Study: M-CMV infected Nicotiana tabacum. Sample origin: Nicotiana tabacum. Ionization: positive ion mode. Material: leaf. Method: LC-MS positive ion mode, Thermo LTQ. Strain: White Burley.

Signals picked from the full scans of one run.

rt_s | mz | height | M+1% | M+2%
1 | 179.0 | 4.5e4 | - | -
1 | 177.9 | 3.8e4 | - | -
1 | 196.9 | 3.5e4 | - | -
1 | 264.9 | 2.2e4 | - | -
1 | 295.9 | 1.6e4 | - | -
1 | 193.1 | 1.5e4 | - | -
1 | 264.2 | 1.4e4 | - | -
1 | 267.1 | 1.4e4 | - | -
2 | 282.0 | 1.6e4 | - | -
31 | 212.9 | 2.9e4 | - | -
31 | 492.5 | 1.4e4 | - | -
31 | 240.7 | 1.3e4 | - | -
32 | 254.4 | 2.9e4 | - | -
32 | 264.9 | 2.8e4 | - | -
32 | 364.9 | 2.3e4 | - | -
32 | 232.1 | 2.3e4 | - | -
32 | 746.2 | 2.2e4 | 69 | -
32 | 271.2 | 1.5e4 | - | -
32 | 651.9 | 1.4e4 | - | -
32 | 419.8 | 1.3e4 | - | -
32 | 502.2 | 1.1e4 | - | -
32 | 428.1 | 1.1e4 | - | -
32 | 662.1 | 1.1e4 | - | -
32 | 264.1 | 5.2e4 | - | -
32 | 348.3 | 4.5e4 | - | -
32 | 183.1 | 4.1e4 | - | -
32 | 203.2 | 3.2e4 | - | -
32 | 346.5 | 2.8e4 | - | -
32 | 416.8 | 2.8e4 | - | -
32 | 589.1 | 2.8e4 | - | -
32 | 476.0 | 2.6e4 | - | -
32 | 812.5 | 2.4e4 | - | -
32 | 545.4 | 2.3e4 | - | -
32 | 490.0 | 2.3e4 | - | -
32 | 306.6 | 2.1e4 | - | -
32 | 347.3 | 2.0e4 | - | -
32 | 261.0 | 2.0e4 | - | -
32 | 371.1 | 2.0e4 | - | -
32 | 719.4 | 1.9e4 | - | -
32 | 734.0 | 1.8e4 | - | -
32 | 481.9 | 1.8e4 | - | -
32 | 533.2 | 1.7e4 | - | -
32 | 538.7 | 1.7e4 | - | -
32 | 366.3 | 1.7e4 | - | -
32 | 755.2 | 1.7e4 | - | -
32 | 403.8 | 1.7e4 | - | -
32 | 473.7 | 1.7e4 | - | -
32 | 754.1 | 1.7e4 | - | -
32 | 512.9 | 1.5e4 | - | -
32 | 769.4 | 1.5e4 | - | -
32 | 842.1 | 1.4e4 | - | -
32 | 767.5 | 1.4e4 | - | -
32 | 511.3 | 1.3e4 | - | -
32 | 447.0 | 1.3e4 | - | -
32 | 784.7 | 1.3e4 | - | -
32 | 713.1 | 1.2e4 | - | -
32 | 748.1 | 1.2e4 | - | -
32 | 672.9 | 1.2e4 | - | -
32 | 430.9 | 1.1e4 | - | -
32 | 657.3 | 1.1e4 | - | -
32 | 611.2 | 1.1e4 | - | -
33 | 362.6 | 4.8e4 | - | -
33 | 348.8 | 4.7e4 | - | -
33 | 474.9 | 4.6e4 | - | -
33 | 363.5 | 4.2e4 | - | -
33 | 575.0 | 4.0e4 | 42 | -
33 | 160.2 | 3.7e4 | - | -
33 | 573.1 | 3.7e4 | - | -
33 | 443.0 | 3.6e4 | - | -
33 | 262.1 | 3.1e4 | - | -
33 | 162.4 | 2.9e4 | - | -
33 | 531.0 | 2.8e4 | - | -
33 | 686.9 | 2.8e4 | - | -
33 | 517.1 | 2.7e4 | - | -
33 | 445.1 | 2.7e4 | - | -
33 | 419.1 | 2.7e4 | - | -
33 | 230.9 | 2.5e4 | - | -
33 | 918.5 | 2.5e4 | - | -
33 | 129.2 | 2.3e4 | - | -
33 | 531.9 | 2.3e4 | - | -
33 | 514.9 | 2.3e4 | - | -
33 | 415.8 | 2.2e4 | - | -
33 | 529.0 | 2.1e4 | - | -
33 | 360.7 | 2.1e4 | - | -
33 | 603.3 | 2.0e4 | - | -
33 | 705.6 | 1.9e4 | - | -
33 | 616.4 | 1.8e4 | - | -
33 | 795.4 | 1.7e4 | 71 | -
33 | 790.3 | 1.7e4 | - | -
33 | 604.2 | 1.6e4 | - | -
33 | 468.1 | 1.5e4 | - | -
33 | 267.9 | 1.5e4 | - | -
33 | 479.2 | 1.5e4 | - | -
33 | 941.2 | 1.5e4 | - | -
33 | 377.9 | 1.4e4 | - | -
33 | 679.3 | 1.4e4 | - | -
33 | 240.0 | 1.4e4 | - | -
33 | 561.9 | 1.4e4 | - | -
33 | 376.6 | 1.4e4 | - | -
33 | 496.8 | 1.4e4 | - | -
